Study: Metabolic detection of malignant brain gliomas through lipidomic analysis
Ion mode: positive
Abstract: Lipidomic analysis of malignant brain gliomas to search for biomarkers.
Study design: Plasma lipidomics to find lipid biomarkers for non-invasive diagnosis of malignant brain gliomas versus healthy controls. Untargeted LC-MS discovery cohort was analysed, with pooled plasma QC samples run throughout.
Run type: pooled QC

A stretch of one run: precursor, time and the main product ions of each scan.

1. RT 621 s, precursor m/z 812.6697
86.0970 (Intensität 20.8)
125.0000 (Intensität 11.9)
184.0733 (Intensität 100.0)
185.0769 (Intensität 7.6)

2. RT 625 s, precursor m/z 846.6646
86.0970 (Intensität 15.4)
125.0000 (Intensität 8.4)
184.0733 (Intensität 100.0)
788.6164 (Intensität 16.6)
789.6185 (Intensität 5.4)

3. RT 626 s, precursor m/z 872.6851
86.0970 (Intensität 16.6)
125.0000 (Intensität 8.2)
184.0733 (Intensität 100.0)
185.0769 (Intensität 6.2)
814.6313 (Intensität 14.1)
815.6349 (Intensität 4.9)

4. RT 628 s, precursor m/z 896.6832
86.0970 (Intensität 16.6)
125.0000 (Intensität 8.9)
184.0733 (Intensität 100.0)
838.6312 (Intensität 22.9)
839.6352 (Intensität 7.4)

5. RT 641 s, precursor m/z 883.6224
86.0970 (Intensität 15.7)
125.0000 (Intensität 10.0)
184.0733 (Intensität 100.0)
883.6158 (Intensität 4.6)

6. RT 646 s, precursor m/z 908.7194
86.0970 (Intensität 17.1)
125.0000 (Intensität 8.9)
184.0733 (Intensität 100.0)
850.6672 (Intensität 22.5)
851.6718 (Intensität 7.2)

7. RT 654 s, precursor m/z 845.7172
86.0970 (Intensität 14.4)
125.0000 (Intensität 8.9)
184.0733 (Intensität 100.0)
787.6685 (Intensität 11.2)

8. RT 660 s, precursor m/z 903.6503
71.0737 (Intensität 5.1)
81.0704 (Intensität 4.8)
86.0970 (Intensität 38.4)
95.0859 (Intensität 4.2)
124.9999 (Intensität 11.8)
146.9817 (Intensität 16.0)
184.0733 (Intensität 100.0)
185.0770 (Intensität 6.7)
652.5995 (Intensität 41.0)
653.6025 (Intensität 11.7)
776.5929 (Intensität 13.2)
835.6657 (Intensität 58.3)
836.6676 (Intensität 24.5)

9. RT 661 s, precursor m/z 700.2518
73.0474 (Intensität 50.9)
88.1125 (Intensität 4.1)
91.0579 (Intensität 50.2)
149.0448 (Intensität 36.5)
150.0443 (Intensität 7.7)
151.0414 (Intensität 5.1)
167.0553 (Intensität 61.0)
168.0556 (Intensität 12.6)
169.0516 (Intensität 7.3)
221.0840 (Intensität 39.0)
222.0847 (Intensität 13.9)
223.0818 (Intensität 8.5)
225.0426 (Intensität 91.5)
226.0430 (Intensität 31.2)
227.0208 (Intensität 5.5)
227.0402 (Intensität 19.7)
239.0946 (Intensität 100.0)
240.0954 (Intensität 40.0)
241.0918 (Intensität 23.2)
281.0498 (Intensität 5.7)
295.1030 (Intensität 30.7)
296.1038 (Intensität 22.2)
297.1006 (Intensität 15.5)
299.0615 (Intensität 41.8)
300.0619 (Intensität 25.4)
301.0593 (Intensität 15.9)
313.1134 (Intensität 5.1)
369.1216 (Intensität 20.6)
369.3515 (Intensität 5.4)
370.1226 (Intensität 21.2)
370.3547 (Intensität 5.4)
371.1199 (Intensität 17.8)

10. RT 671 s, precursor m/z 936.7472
67.0549 (Intensität 4.9)
81.0705 (Intensität 4.7)
86.0970 (Intensität 17.4)
95.0860 (Intensität 4.7)
109.1015 (Intensität 4.3)
125.0000 (Intensität 10.0)
184.0733 (Intensität 100.0)
491.3730 (Intensität 4.3)
878.6990 (Intensität 30.4)
879.7042 (Intensität 9.8)
936.7357 (Intensität 12.4)

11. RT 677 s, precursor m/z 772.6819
59.0612 (Intensität 100.0)
147.1171 (Intensität 4.2)
337.2349 (Intensität 4.1)
369.3515 (Intensität 32.8)
370.3549 (Intensität 7.2)
772.6827 (Intensität 11.0)

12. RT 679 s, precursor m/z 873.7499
86.0970 (Intensität 14.7)
125.0000 (Intensität 8.6)
184.0733 (Intensität 100.0)
815.6994 (Intensität 10.7)

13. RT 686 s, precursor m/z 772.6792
59.0611 (Intensität 10.6)
147.1171 (Intensität 4.2)
149.1327 (Intensität 4.2)
161.1325 (Intensität 8.6)
369.3514 (Intensität 100.0)
370.3537 (Intensität 19.0)
772.6792 (Intensität 18.7)

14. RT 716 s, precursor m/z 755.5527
59.0612 (Intensität 100.0)
60.0646 (Intensität 4.6)
349.2348 (Intensität 24.9)
350.2380 (Intensität 10.3)
717.5756 (Intensität 5.0)
718.5814 (Intensität 6.4)
755.5560 (Intensität 20.6)

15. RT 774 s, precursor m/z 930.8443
88.1126 (Intensität 100.0)

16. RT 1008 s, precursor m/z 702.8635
90.9771 (Intensität 93.0)
158.9641 (Intensität 63.3)
226.9514 (Intensität 100.0)
362.9245 (Intensität 31.8)
430.9137 (Intensität 33.6)

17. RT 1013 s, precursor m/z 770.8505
90.9771 (Intensität 86.9)
116.9267 (Intensität 4.2)
158.9642 (Intensität 64.4)
226.9514 (Intensität 100.0)
362.9271 (Intensität 21.4)
430.9134 (Intensität 37.3)
555.3049 (Intensität 4.7)

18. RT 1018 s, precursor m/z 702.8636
73.0290 (Intensität 5.1)
90.9771 (Intensität 84.6)
158.9639 (Intensität 72.4)
164.1290 (Intensität 4.3)
226.9511 (Intensität 100.0)
294.9412 (Intensität 7.8)
362.9268 (Intensität 33.7)
430.9131 (Intensität 36.1)
598.6888 (Intensität 5.2)
617.4047 (Intensität 5.1)

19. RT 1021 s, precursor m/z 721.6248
59.0612 (Intensität 100.0)
82.0186 (Intensität 7.0)
90.9772 (Intensität 12.4)
104.9929 (Intensität 13.9)
158.9644 (Intensität 6.7)
172.9801 (Intensität 8.6)
226.9518 (Intensität 11.1)
427.9589 (Intensität 7.4)
473.8239 (Intensität 6.7)
